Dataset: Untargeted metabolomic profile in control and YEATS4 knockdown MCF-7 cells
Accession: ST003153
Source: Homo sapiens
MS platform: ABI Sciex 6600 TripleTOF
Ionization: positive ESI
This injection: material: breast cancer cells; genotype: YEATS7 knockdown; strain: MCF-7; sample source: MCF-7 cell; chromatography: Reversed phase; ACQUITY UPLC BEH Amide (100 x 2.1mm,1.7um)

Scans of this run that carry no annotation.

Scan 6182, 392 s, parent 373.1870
70.0655		0.899
84.0804		0.423
86.0989		0.141
102.0604		0.141
104.0234		0.141
109.0786		0.141
111.0810		0.141
116.0712		0.282
127.0955		0.705
129.1044		0.943
138.0579		0.282
148.0664		0.423
155.0838		1.000
171.1284		0.282
198.0857		0.282
226.1317		0.423
240.1446		0.423
255.1576		0.282

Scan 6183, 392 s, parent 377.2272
70.0667		0.249
74.0618		0.258
84.0830		0.379
112.0905		0.098
116.0712		0.098
129.1028		0.488
130.0868		0.349
147.1154		0.340
158.1016		0.134
175.1225		0.729
203.1095		0.220
213.0956		0.098
248.1706		0.239
259.1556		0.125
282.1555		0.097
333.2013		0.136
359.2206		0.123
377.2257		1.000

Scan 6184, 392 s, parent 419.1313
70.0667		0.103
74.8743		0.103
84.0779		0.205
85.1042		0.308
112.0875		0.205
122.0714		1.000
125.1369		0.103
126.0393		0.308
129.1108		0.205
130.0980		0.103
147.1188		0.205
149.0291		0.205
151.9409		0.103
175.1300		0.205
298.0602		0.205
333.2039		0.205
359.2153		0.205
377.2257		0.790

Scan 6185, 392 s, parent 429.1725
122.0745		1.000
156.0619		0.433
179.0555		0.090
199.0759		0.049
233.0673		0.030
291.0846		0.023
300.1237		0.405
308.0984		0.151
372.1441		0.027
384.1493		0.023
411.1615		0.023
412.1452		0.044
429.1679		0.749

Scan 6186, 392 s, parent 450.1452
46.0654		0.190
72.0808		0.190
97.0298		0.190
122.0776		0.787
126.0251		0.286
138.0282		0.286
156.0637		0.476
168.0337		0.190
243.0937		0.190
252.0735		0.190
270.0828		0.381
288.0808		0.190
300.1237		0.476
308.0934		0.190
330.0815		0.190
358.1267		0.190
412.1481		0.286
429.1708		1.000

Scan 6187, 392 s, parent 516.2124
57.0310		0.026
101.1001		0.026
111.0499		0.053
116.0757		0.026
118.0875		0.026
144.0277		0.026
147.1904		0.026
158.8517		0.026
164.9727		0.026
191.9022		0.026
209.8828		0.026
269.1459		0.026
270.0735		0.026
272.1840		0.026
396.1717		0.053
415.1550		0.106
454.2058		0.053
516.2147		1.000

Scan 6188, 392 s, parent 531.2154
70.0690		0.038
83.8744		0.038
112.9731		0.038
140.0133		0.038
187.0736		0.075
243.0499		0.075
245.1270		0.075
262.1051		0.075
299.0120		0.075
313.2308		0.075
327.1263		1.000
374.0443		0.075
385.0009		0.150
385.1802		0.075
401.0341		0.075
504.0577		0.075
516.2211		0.113
531.2145		0.264

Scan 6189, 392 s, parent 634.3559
49.0009		0.014
55.9641		0.014
60.8883		0.014
70.0679		0.014
88.9254		0.014
127.0876		0.014
257.3037		0.014
258.1205		0.027
273.1517		0.014
327.1237		0.041
332.8705		0.014
341.8532		0.014
345.1403		0.027
374.0579		0.027
375.0452		0.014
514.3102		0.027
616.3458		0.041
634.3567		1.000

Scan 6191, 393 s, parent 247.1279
44.0514		0.036
56.9609		0.036
60.0490		0.036
70.0667		1.000
71.0702		0.274
72.0760		0.072
74.0581		0.036
84.0817		0.072
90.0901		0.036
113.0612		0.072
119.0378		0.036
136.0671		0.417
146.0961		0.036
149.0376		0.036
159.0360		0.072
176.1283		0.072
223.0336		0.036
247.1311		0.072

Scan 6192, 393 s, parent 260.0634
42.0342		0.073
60.0446		0.073
62.9629		0.036
68.0533		0.036
70.0679		0.166
75.0459		0.036
80.9781		0.036
84.0457		0.036
86.0949		0.036
88.0410		0.651
98.9860		1.000
104.1180		0.055
114.0706		0.036
116.0757		0.055
136.0638		0.036
157.0519		0.036
163.0828		0.036
173.0291		0.055

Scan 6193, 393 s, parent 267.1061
62.9417		0.091
70.0667		0.183
88.0423		0.183
98.9916		0.274
100.0782		0.091
101.0068		0.091
110.0761		0.091
114.0646		0.091
120.0335		0.091
122.0730		1.000
124.0154		0.091
136.0769		0.091
138.0596		0.091
149.0513		0.091
152.0292		0.183
156.0830		0.091
167.0859		0.091
204.1062		0.183

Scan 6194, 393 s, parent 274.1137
41.0388		0.054
42.0378		0.054
56.0524		0.054
70.0679		0.054
80.9731		0.054
84.0469		0.729
86.0949		0.082
99.0573		1.000
102.0604		0.082
104.1065		0.109
107.0669		0.054
127.0511		0.082
130.0499		0.191
136.0425		0.082
145.0669		0.196
153.0707		0.213
154.0564		0.054
199.0759		0.082

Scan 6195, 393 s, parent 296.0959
46.0673		1.000
70.0679		0.086
76.0230		0.086
86.1015		0.086
87.0430		0.086
99.0615		0.086
101.0633		0.086
104.1123		0.259
113.0627		0.086
116.0545		0.086
118.1288		0.086
125.0017		0.172
146.9842		0.172
149.0325		0.172
150.0637		0.172
208.2145		0.172
223.9854		0.172
251.0682		0.172

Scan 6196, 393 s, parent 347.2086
72.0820		0.126
83.0591		0.126
84.0843		0.629
115.0333		0.251
125.8564		0.126
126.1009		0.251
129.1060		1.000
130.0643		0.126
139.0919		0.126
147.1137		0.126
153.0098		0.126
155.0855		0.126
156.0672		0.251
201.1275		0.251
218.1618		0.251
276.1749		0.251
311.1797		0.251
312.0753		0.251

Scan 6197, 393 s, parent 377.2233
70.0655		0.157
74.0618		0.790
84.0817		0.626
129.1044		0.753
130.0884		0.367
147.1154		0.634
158.0945		0.212
175.1225		0.393
203.1095		0.137
213.0956		0.225
230.1585		0.235
248.1706		0.442
259.1465		0.093
282.1555		0.372
333.2039		0.130
341.1935		0.100
359.2073		0.136
377.2257		1.000

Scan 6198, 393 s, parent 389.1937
60.0566		0.085
70.0667		0.470
74.0605		0.064
88.0423		0.129
100.0431		0.208
112.0905		0.182
115.0891		0.154
116.0727		0.265
155.0873		0.137
158.0927		0.401
175.1281		1.000
213.0997		0.085
255.1172		0.107
273.1284		0.302
274.1211		0.085
347.1693		0.135
371.1796		0.085
389.1900		0.973

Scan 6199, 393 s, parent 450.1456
46.0645		0.250
50.0532		0.250
60.0544		0.250
70.0690		0.500
73.0313		0.250
85.0238		0.250
88.0423		0.250
97.0354		0.250
101.0633		0.250
120.0704		0.250
126.0283		0.750
130.0563		0.250
252.0668		0.500
270.0758		0.750
273.1331		0.750
296.9693		0.500
344.0341		0.500
389.1872		1.000

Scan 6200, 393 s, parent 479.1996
40.9866		0.111
86.1002		0.221
102.1059		0.111
111.0454		0.111
144.1053		0.769
145.0618		0.111
146.1131		0.111
179.0536		0.332
201.0897		0.111
233.0608		0.332
239.7245		0.111
252.0646		0.111
256.1171		0.111
286.1377		0.221
308.1033		0.332
328.0420		0.221
332.1452		0.221
346.0573		1.000

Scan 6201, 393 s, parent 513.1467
42.0515		0.076
47.9938		0.076
56.9471		0.076
57.0511		0.076
65.9630		0.076
69.9738		0.076
86.1015		0.076
89.0672		0.076
104.1065		0.229
184.0832		0.382
206.0644		0.229
250.1049		0.867
264.0518		1.000
360.0761		0.305
361.6913		0.153
378.0860		0.305
504.2660		0.153
513.1508		0.475

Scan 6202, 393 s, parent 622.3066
48.0201		0.010
84.1165		0.010
98.1377		0.010
114.1307		0.010
128.8618		0.010
132.0852		0.010
175.7852		0.010
181.0582		0.010
188.0359		0.010
203.1356		0.010
230.8946		0.010
264.0472		0.019
374.0525		0.019
378.0806		0.019
447.2420		0.019
493.2622		0.019
604.2810		0.029
622.3054		1.000

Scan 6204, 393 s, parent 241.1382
67.0392		0.038
68.0510		0.076
71.9556		0.038
84.0573		0.038
95.0699		0.038
96.0743		0.115
97.0811		0.076
98.9762		1.000
109.0816		0.296
111.0440		0.038
113.0090		0.038
119.0900		0.038
122.0715		0.038
126.1151		0.115
152.0899		0.076
153.0690		0.115
170.1060		0.076
223.9918		0.115

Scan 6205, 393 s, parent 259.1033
60.0860		0.095
61.0837		0.095
70.0655		0.095
72.0784		0.095
84.0470		0.095
86.1002		0.142
87.1020		0.298
98.9776		0.095
104.1109		0.681
105.1113		1.000
114.0722		0.095
125.0018		0.938
126.0047		0.236
166.0721		0.095
167.0715		0.142
171.9974		0.236
184.0833		0.142
185.0895		0.189

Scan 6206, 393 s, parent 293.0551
44.0524		0.500
56.0545		0.250
72.8969		0.250
76.0390		0.250
79.0323		0.250
84.0483		0.250
85.0446		0.500
86.0989		0.500
87.0968		0.250
101.0253		1.000
104.1095		0.750
110.0746		0.750
113.0344		0.500
124.0436		0.500
125.0049		0.500
131.0487		0.500
152.0397		0.500
175.0240		0.500

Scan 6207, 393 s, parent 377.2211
70.0667		0.151
74.0606		0.634
84.0844		0.594
129.1061		0.711
130.0916		0.467
147.1155		0.509
158.0910		0.125
175.1152		0.502
203.1096		0.125
213.0936		0.125
230.1628		0.125
248.1707		0.258
259.1489		0.136
282.1532		0.265
298.1646		0.125
333.1989		0.125
341.2014		0.125
377.2231		1.000

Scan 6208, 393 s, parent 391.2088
60.0447		0.169
70.0655		0.118
112.0891		0.137
115.0921		0.074
116.0712		0.086
130.0660		0.127
149.0274		0.196
158.0981		0.242
175.1263		0.360
199.0800		0.053
210.0906		0.042
227.1219		0.080
245.1337		0.339
296.1393		0.042
338.1580		0.042
355.1861		0.064
373.1915		0.209
391.2056		1.000

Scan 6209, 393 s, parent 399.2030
70.0667		0.686
97.0285		0.111
102.0591		0.139
116.0757		0.260
127.0861		0.111
136.0704		0.242
155.0874		1.000
227.1071		0.443
245.1381		0.083
250.0984		0.394
256.1352		0.357
271.1116		0.164
284.1326		0.667
302.1431		0.111
312.9226		0.083
340.9211		0.111
381.1914		0.111
391.2111		0.519

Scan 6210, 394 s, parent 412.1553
70.0679		0.318
102.0605		0.318
136.0786		0.318
142.0378		0.318
155.0891		0.318
170.0345		0.318
179.0556		0.318
184.0794		0.318
192.1048		0.477
216.0932		1.000
227.1113		0.636
234.1069		0.636
237.1335		0.477
245.0633		0.477
247.1092		0.318
250.1028		0.318
262.1461		0.318
291.0775		0.636

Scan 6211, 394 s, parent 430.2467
70.0702		0.062
84.0818		0.093
122.0746		0.312
123.0766		0.124
129.1077		0.724
143.0042		0.062
156.0637		0.093
157.0590		0.156
169.0975		0.062
179.0537		0.062
186.1292		1.000
212.1141		0.062
267.1507		0.124
292.0782		0.093
297.1632		0.156
300.1262		0.093
301.1326		0.182
309.1107		0.093

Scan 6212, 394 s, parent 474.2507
70.0655		0.101
129.1045		0.418
130.9973		0.101
150.0620		0.101
171.1193		0.101
186.1272		0.101
213.0916		0.101
230.1607		0.101
237.1032		0.152
255.1196		0.101
260.1839		0.152
297.1608		0.101
323.1858		0.203
341.2118		0.101
369.1627		0.101
387.1743		0.101
400.2354		0.101
474.2503		1.000

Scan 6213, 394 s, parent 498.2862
70.0667		0.068
71.0003		0.068
93.0554		0.068
102.0534		0.068
126.8628		0.068
129.1045		0.068
138.9097		0.068
165.0359		0.068
196.8653		0.068
201.1296		0.068
203.2098		0.068
213.1387		0.068
244.1423		0.135
286.1569		0.339
352.0597		0.203
401.2314		0.135
474.2319		0.203
498.2816		1.000

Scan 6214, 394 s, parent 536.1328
99.0559		0.203
147.0661		0.305
151.0553		0.203
183.1482		0.203
204.0300		0.203
221.1049		0.203
258.0596		0.709
260.0773		0.927
281.0566		1.000
299.0753		0.305
333.0809		0.782
341.0275		0.305
358.0683		0.920
386.0635		0.407
415.0636		0.656
433.1104		0.690
461.0999		0.305
503.1402		0.305

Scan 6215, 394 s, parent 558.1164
120.0474		0.039
138.0514		0.078
147.0524		0.039
162.0203		0.039
180.0951		0.233
181.0980		0.039
227.0711		0.078
233.0609		0.039
235.1101		0.039
243.0609		0.039
248.0446		0.078
341.1911		0.078
358.0630		0.078
383.0540		0.078
401.0681		0.078
458.0900		0.220
501.0964		0.156
558.1109		1.000

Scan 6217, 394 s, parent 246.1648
44.0524		0.034
60.0566		0.113
70.0667		1.000
71.0702		0.157
72.0844		0.034
98.0626		0.034
112.0876		0.067
114.0722		0.050
115.0891		0.067
116.0757		0.139
124.0796		0.034
130.1060		0.067
141.1080		0.050
156.9675		0.034
158.1034		0.097
170.0914		0.034
175.1263		0.178
229.1406		0.050

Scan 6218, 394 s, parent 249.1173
41.0424		0.035
54.0845		0.035
56.0524		0.139
57.0352		0.035
60.0566		0.070
70.0644		0.139
71.0714		0.035
74.0606		0.475
82.9157		0.035
84.0457		1.000
102.0576		0.333
112.0876		0.070
120.0720		0.104
130.0500		0.233
140.0799		0.104
175.1300		0.070
186.0831		0.070
231.1169		0.139

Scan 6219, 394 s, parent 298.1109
61.0145		0.250
71.0761		0.250
72.0749		0.250
74.0618		0.500
75.0264		0.250
84.0470		0.750
86.0859		0.250
87.0443		0.500
97.0271		0.250
120.9993		0.250
123.0532		0.500
124.0436		0.250
136.0655		1.000
169.0647		0.500
193.1190		1.000
239.1157		0.750
256.9771		0.500
280.1385		0.500

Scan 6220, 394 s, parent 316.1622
70.0655		1.000
84.0483		0.028
141.1064		0.171
148.0665		0.070
169.0994		0.070
201.0897		0.042
219.1012		0.056
245.1271		0.028

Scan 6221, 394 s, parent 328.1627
57.0703		0.093
70.0655		1.000
98.9846		0.233
110.0746		0.093
116.0727		0.186
125.0725		0.186
138.0613		0.047
152.0830		0.093
167.0860		0.093
185.0990		0.281
193.9793		0.140
195.0966		0.093
196.0616		0.140
213.1326		0.140
231.1062		0.140
254.1463		0.093
293.1336		0.093
310.0529		0.093

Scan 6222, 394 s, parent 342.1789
70.0667		1.000
79.0023		0.045
84.0431		0.045
97.0285		0.089
98.9846		0.089
102.0576		0.045
109.0992		0.045
110.0850		0.045
115.0409		0.089
116.0712		0.223
125.0521		0.045
126.0552		0.089
156.0813		0.089
181.0999		0.223
199.1117		0.357
213.1346		0.089
227.1092		0.178
245.1227		0.223

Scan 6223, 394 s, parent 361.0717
60.0490		0.666
70.0679		0.666
86.0989		0.666
116.0757		0.666
122.0746		0.666
136.0639		0.666
142.0428		0.666
158.1017		0.666
170.0272		0.666
180.0744		1.000
199.1137		0.666
214.9873		0.666
215.1192		1.000
232.1521		0.666
313.1762		0.666
319.1711		0.666
325.1721		0.666
343.0809		0.666

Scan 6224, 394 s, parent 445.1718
84.0831		0.050
123.0563		0.101
124.9468		0.050
129.1061		0.251
130.1173		0.050
136.8486		0.050
139.0571		0.050
143.0445		0.050
148.1144		0.050
226.0811		0.151
243.1026		0.201
312.1201		0.101
325.1316		0.151
330.1991		0.101
358.1295		0.151
427.1412		0.151
428.1497		0.201
445.1701		1.000

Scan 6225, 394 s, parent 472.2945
70.0644		0.221
84.0831		0.088
129.1077		0.354
147.1172		0.088
183.1596		0.372
211.1532		0.088
226.1233		0.177
244.1401		0.221
262.1484		0.938
326.1891		0.470
344.1881		0.177
375.2305		0.177
385.2190		0.177
390.0196		0.088
428.2834		0.088
445.1968		0.133
454.2899		0.088
472.2936		1.000

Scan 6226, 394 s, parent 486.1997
70.0655		0.196
84.0831		0.098
147.1223		0.049
177.0472		0.049
181.0545		0.049
262.1461		0.147
266.0860		0.147
272.1678		0.098
292.1383		0.098
331.1216		0.098
355.2047		0.098
366.1446		0.098
389.0377		0.098
389.1929		0.098
441.1820		0.098
468.3193		0.098
472.3058		0.098
486.1964		1.000

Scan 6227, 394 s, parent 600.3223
84.0006		0.051
89.0620		0.051
90.9244		0.051
137.8269		0.051
169.1049		0.153
193.7953		0.051
194.0341		0.051
195.0809		0.051
204.0220		0.051
213.1039		0.051
214.1288		0.102
257.1686		0.102
285.1592		0.102
316.1603		1.000
387.2076		0.288
453.2660		0.153
486.2057		0.255
600.3184		0.301

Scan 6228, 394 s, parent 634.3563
66.0270		0.021
148.9485		0.021
154.1507		0.021
166.9661		0.021
190.0591		0.021
193.9871		0.021
258.0732		0.021
266.1249		0.021
282.7531		0.021
285.8004		0.021
311.1873		0.021
316.1703		0.042
326.0166		0.021
334.1102		0.021
342.2666		0.021
547.3267		0.042
600.3115		0.042
634.3499		1.000

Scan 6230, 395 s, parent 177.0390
55.0209		0.126
69.0529		0.063
70.0680		0.640
71.0715		1.000
74.0280		0.252
83.0618		0.063
85.0460		0.342
87.0667		0.063
88.0424		0.126
91.0559		0.063
102.0293		0.063
112.8508		0.063
113.0778		0.063
114.0813		0.126
115.0606		0.126
116.0789		0.063
117.0591		0.063
134.1007		0.252

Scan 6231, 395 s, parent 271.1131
70.0656		0.104
71.0703		0.104
84.0883		0.104
97.0383		0.052
106.0255		0.052
110.0733		1.000
111.0797		0.052
120.0167		0.052
128.0036		0.052
133.8404		0.052
134.0665		0.052
140.0584		0.052
142.0597		0.052
149.0739		0.052
150.0621		0.052
152.0780		0.104
225.1124		0.104
227.0925		0.104

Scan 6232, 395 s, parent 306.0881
56.0504		0.085
74.0619		1.000
76.0403		0.149
84.0458		0.523
85.0421		0.277
92.0186		0.125
112.0430		0.083
113.0390		0.097
129.0695		0.105
130.0517		0.984
131.0472		0.414
159.0805		0.263
160.0089		0.092
177.0380		0.578
181.0622		0.089
185.0419		0.182
186.0296		0.070
231.1022		0.070

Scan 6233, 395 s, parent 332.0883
81.0339		0.167
136.0656		1.000
177.0305		0.026
227.0861		0.026

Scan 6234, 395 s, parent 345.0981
70.0691		0.151
81.0365		0.427
84.0458		0.151
102.0549		0.151
114.0003		0.226
124.0406		0.151
136.0673		0.399
199.0227		0.587
203.0537		0.226
216.0397		0.226
251.0730		0.302
253.0365		0.226
283.0442		0.302
296.0937		0.302
300.0656		0.226
310.0606		1.000
328.0679		0.302
345.1016		0.732

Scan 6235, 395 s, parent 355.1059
84.0458		0.536
99.0588		0.214
123.0300		0.214
124.0124		0.913
129.1094		0.214
130.0549		0.214
155.0945		0.214
181.0660		0.214
191.0176		0.214
209.0308		1.000
226.0559		0.322
263.0414		0.322
275.0483		0.214
280.0682		0.214
285.9099		0.322
313.9156		0.214
328.0654		0.214
341.9264		0.214

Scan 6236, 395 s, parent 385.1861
70.0668		0.435
88.0226		0.234
116.0743		0.188
124.0187		0.094
134.0291		1.000
136.0623		0.693
155.0875		0.141
171.0809		0.094
196.0696		0.094
198.1315		0.188
213.1266		0.188
231.1000		0.141
252.1029		0.094
270.1178		0.271
280.0917		0.094
295.2093		0.094
298.1091		0.302
312.0807		0.094

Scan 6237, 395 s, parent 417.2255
60.0567		0.055
70.0680		0.083
71.9092		0.055
84.0419		0.055
85.0291		0.055
102.0620		0.110
114.0603		0.055
116.0774		0.083
136.0689		0.083
158.1018		0.055
172.0768		0.055
175.1228		0.301
224.1098		0.055
226.1257		0.083
269.1393		0.322
287.1470		0.138
374.0449		0.110
417.2228		1.000

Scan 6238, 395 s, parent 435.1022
42.0479		0.051
84.0587		0.051
125.9796		0.051
154.0671		0.051
156.0762		0.051
167.0844		0.051
169.0758		0.051
175.1228		0.103
184.0434		0.051
189.0937		0.051
196.1425		0.051
247.0144		0.154
248.0514		0.103
287.1470		0.103
348.0764		0.206
390.0810		0.154
417.2343		0.257
435.0990		1.000

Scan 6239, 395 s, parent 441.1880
70.0644		0.333
73.0302		0.333
84.0471		0.667
92.0604		0.333
115.0455		0.333
122.0530		0.333
130.0469		0.333
132.9055		0.333
144.0701		0.667
147.0798		1.000
208.0688		1.000
225.0976		1.000
250.0986		0.667
256.0927		0.667
273.1265		1.000
291.1330		0.667
423.1688		0.667
435.1137		0.667

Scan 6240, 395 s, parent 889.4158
86.1029		0.250
122.9505		0.250
133.9396		0.250
167.1934		0.250
177.9573		0.250
193.8620		0.250
204.0904		0.250
214.2360		0.250
218.7895		0.250
219.9552		0.250
221.9313		0.250
233.1534		0.750
245.0327		0.250
247.8169		0.250
436.2401		1.000
582.0756		0.500
598.3200		0.500
657.2676		0.500

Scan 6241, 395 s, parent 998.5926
112.0847		0.039
218.7458		0.039
276.8436		0.039
288.1075		0.039
297.2289		0.039
346.0160		0.039
359.7114		0.039
390.7585		0.039
422.3394		0.077
436.2460		0.077
443.1624		0.039
468.1403		0.039
516.2314		0.039
518.6066		0.039
532.2297		0.039
549.2885		0.039
889.5159		0.077
998.5881		1.000

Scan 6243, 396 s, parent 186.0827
72.0833		0.500
77.0226		0.500
81.0453		1.000
84.9980		0.500
86.1016		0.500
93.0705		0.500
98.0669		0.500
102.9984		0.500
106.0704		1.000
113.0360		0.500
123.0690		1.000
127.0102		1.000
135.0822		0.500
141.9827		0.500
159.0504		0.500
168.0541		0.500
180.9470		0.500
182.1191		0.500

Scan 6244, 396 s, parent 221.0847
42.0343		0.206
44.0515		0.103
60.0447		1.000
62.9820		0.103
70.0692		0.103
72.0821		0.206
74.0280		0.309
82.0772		0.103
84.0471		0.103
88.0411		0.412
115.0305		0.103
116.0259		0.103
127.0545		0.103
159.0965		0.206
187.0893		0.206
188.0941		0.206
189.0996		0.309
204.1246		0.206

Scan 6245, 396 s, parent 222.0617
54.9886		0.044
60.0415		0.044
61.0486		0.044
70.0597		0.044
72.0869		0.044
74.0038		0.044
84.0458		0.089
87.0510		0.044
88.0398		0.089
94.0588		0.044
97.0023		0.089
98.9792		1.000
108.8588		0.044
110.0733		0.044
112.0416		0.044
132.0854		0.089
140.0701		0.089
158.0789		0.089

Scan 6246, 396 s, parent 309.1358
58.9974		0.117
60.0458		0.109
76.0231		1.000
77.0263		0.211
84.0458		0.806
85.0486		0.243
97.0314		0.098
116.0184		0.163
117.0226		0.154
126.0585		0.601
130.0533		0.155
131.0553		0.169
138.0582		0.314
142.0380		0.101
144.0702		0.230
145.0130		0.136
162.0259		0.283
163.0292		0.271
